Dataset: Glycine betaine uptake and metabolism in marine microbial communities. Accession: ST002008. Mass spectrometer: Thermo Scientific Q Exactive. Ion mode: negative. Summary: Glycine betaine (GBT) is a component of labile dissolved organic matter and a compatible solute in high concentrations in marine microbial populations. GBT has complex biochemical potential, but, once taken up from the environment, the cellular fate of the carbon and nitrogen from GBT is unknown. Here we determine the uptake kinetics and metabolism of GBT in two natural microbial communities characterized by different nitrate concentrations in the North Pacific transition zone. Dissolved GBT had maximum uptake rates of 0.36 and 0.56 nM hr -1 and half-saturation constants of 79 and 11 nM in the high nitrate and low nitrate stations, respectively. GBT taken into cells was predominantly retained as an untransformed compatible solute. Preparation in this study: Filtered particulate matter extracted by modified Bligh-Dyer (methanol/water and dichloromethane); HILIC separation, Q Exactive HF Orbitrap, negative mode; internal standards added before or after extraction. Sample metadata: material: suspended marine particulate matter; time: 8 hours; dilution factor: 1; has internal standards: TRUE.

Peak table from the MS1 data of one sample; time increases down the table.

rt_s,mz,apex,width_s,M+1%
687,130.0399,7.2e5,5,-
687,171.0667,7.1e5,4,-
687,148.0505,6.1e5,6,-
687,105.0445,6.1e5,5,-
687,121.0507,6.1e5,7,-
687,159.0665,5.5e5,6,-
687,133.0508,5.1e5,6,-
687,123.0551,3.9e5,5,-
687,147.0665,3.7e5,4,-
687,146.0713,2.9e5,5,-
687,189.0770,2.7e5,7,-
687,144.0556,2.7e5,4,-
687,177.0773,2.2e5,17,-
687,173.0451,1.6e5,12,-
687,97.0395,1.2e5,6,-
687,222.9143,1.1e5,11,-
688,180.9572,2.8e5,53,-
688,114.9350,2.3e5,88,-
690,61.0268,3.1e5,36,-
690,80.9155,1.7e5,13,-
690,96.9588,1.5e5,32,-
691,60.9783,2.1e5,20,-
691,61.0367,2.1e5,48,-
691,280.9053,1.1e5,14,-
692,205.1591,1.8e5,113,-
692,112.9843,9.5e4,7,-
695,318.0959,5.3e5,11,-
696,114.0184,2.1e5,32,-
696,256.0953,1.3e5,15,-
696,197.0215,1.3e5,10,-
699,171.0055,5.6e5,12,-
699,104.0341,1.2e5,9,-
699,78.9176,9.2e4,7,-
700,346.0559,1.1e5,6,-
701,227.8326,2.1e5,58,-
703,121.0507,4.4e5,8,-
703,90.0085,2.2e5,6,-
703,105.9347,1.4e5,13,-
703,103.9977,1.2e5,6,-
703,164.0342,1.2e5,11,-
703,80.9155,1.1e5,7,-
704,61.0162,6.7e5,9,-
704,138.0185,1.4e5,25,-
705,61.0047,2.6e5,29,-
705,129.0909,1.6e5,53,-
705,339.0367,1.4e5,8,-
706,60.9787,3.0e5,21,-
706,186.0251,1.8e5,11,-
706,214.0801,1.5e5,64,-
706,100.0392,1.2e5,4,-
707,61.0166,9.4e5,12,-
707,102.0548,3.9e5,13,-
707,161.0446,2.9e5,15,-
708,128.0341,4.8e5,12,-
708,168.0268,2.1e5,11,-
708,228.0695,1.3e5,5,-
710,135.9440,1.2e5,7,-
710,141.0003,9.1e4,9,-
711,341.1087,2.9e5,10,-
712,352.1456,5.9e5,11,-
712,375.1309,2.0e5,14,-
713,416.1446,6.2e5,11,-
713,211.0370,4.1e5,13,-
713,389.1256,2.1e5,8,-
713,85.0282,1.7e5,33,-
713,375.1183,1.5e5,13,-
713,103.0023,1.0e5,13,-
714,61.0269,3.4e5,21,-
714,194.9960,1.8e5,13,-
715,136.0504,9.2e5,5,-
715,171.0666,8.6e5,4,-
715,131.0350,8.3e5,8,-
715,130.0398,8.2e5,6,-
715,148.0505,7.2e5,4,-
715,105.0445,6.9e5,7,-
715,121.0507,6.6e5,6,-
715,163.0615,6.4e5,4,-
715,134.0348,6.3e5,4,-
715,120.0555,6.3e5,7,-
715,133.0507,6.0e5,7,-
715,157.0509,6.0e5,4,-
715,92.0241,5.8e5,4,-
715,65.0133,5.6e5,5,-
715,118.0399,5.5e5,6,-
715,186.0776,5.4e5,9,-
715,122.0347,5.1e5,7,-
715,123.0552,4.6e5,8,-
715,150.0662,4.6e5,12,-
715,175.0615,4.5e5,4,-
715,95.0238,3.9e5,5,-
715,147.0664,3.8e5,17,-
715,177.0772,3.4e5,12,-
715,198.0778,3.4e5,8,-
715,124.0504,3.2e5,7,-
715,138.0661,3.0e5,6,-
715,173.0823,2.3e5,9,-
715,189.0773,2.1e5,16,-
715,121.0394,2.0e5,10,-
716,61.0165,9.9e5,15,-
716,116.9332,1.0e5,6,-
